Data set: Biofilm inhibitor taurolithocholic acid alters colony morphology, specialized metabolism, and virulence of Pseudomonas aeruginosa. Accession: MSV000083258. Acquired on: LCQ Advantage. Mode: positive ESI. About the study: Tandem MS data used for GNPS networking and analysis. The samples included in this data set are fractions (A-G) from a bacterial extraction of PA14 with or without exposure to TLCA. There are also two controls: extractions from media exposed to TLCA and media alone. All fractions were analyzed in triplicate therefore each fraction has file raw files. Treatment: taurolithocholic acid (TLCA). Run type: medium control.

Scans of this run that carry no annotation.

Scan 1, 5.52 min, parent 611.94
strong (>30%): 354.78 355.77 356.79
medium (5-30%): 237.95 284.70 286.61 298.52 299.62 371.56 372.50 373.44 578.69 594.16 611.74

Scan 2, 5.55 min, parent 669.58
strong (>30%): 298.74 439.47 508.70 521.98 537.33 557.97 577.02 622.93 637.80 639.83 653.80
medium (5-30%): 212.12 570.78 592.40

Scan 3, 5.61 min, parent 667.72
strong (>30%): 475.88 667.95
medium (5-30%): 482.56 522.66 579.02 588.08 635.14 665.37

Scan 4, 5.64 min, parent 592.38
strong (>30%): 425.06 444.85 465.55 479.73 556.03 561.49
medium (5-30%): 389.90 403.85 421.23 451.21 475.15 529.10 573.87 592.69

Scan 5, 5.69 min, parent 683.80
strong (>30%): 428.75
medium (5-30%): 354.72 357.45 358.42 372.46 444.48
weak (<5%): 224.64 238.53 268.82 370.89 428.00 446.75 650.69 683.77

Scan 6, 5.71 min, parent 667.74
strong (>30%): 336.66 393.16 538.61 594.09 639.19
medium (5-30%): 566.97 659.29 667.94

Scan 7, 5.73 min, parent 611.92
strong (>30%): 354.82 355.77 356.74 611.84
medium (5-30%): 238.58 284.65 285.62 286.67 298.45 300.51 372.51 388.14 416.76 593.64

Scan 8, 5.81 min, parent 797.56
strong (>30%): 342.20 501.80 590.24 713.22 740.37
medium (5-30%): 443.57 515.89 683.02 695.15 737.74 780.36

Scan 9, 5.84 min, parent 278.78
strong (>30%): 148.82 166.59 204.48 278.83
medium (5-30%): 92.91 154.35 217.51 242.73 250.70 260.48 263.69
weak (<5%): 202.85 210.01 222.06

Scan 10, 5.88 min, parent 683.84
strong (>30%): 358.37 428.74
medium (5-30%): 354.79 444.84
weak (<5%): 238.48 283.88 284.54 298.15 342.60 356.56 370.69 372.35

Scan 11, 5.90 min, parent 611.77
strong (>30%): 354.87 355.84
medium (5-30%): 238.52 298.54 299.56 356.85 371.74 387.38 577.70 593.67
weak (<5%): 386.30 446.07 592.52 611.96

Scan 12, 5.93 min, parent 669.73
strong (>30%): 263.79 440.79 491.84 537.59 640.00 644.00 655.45 656.11
medium (5-30%): 278.75 358.25 600.91 656.77
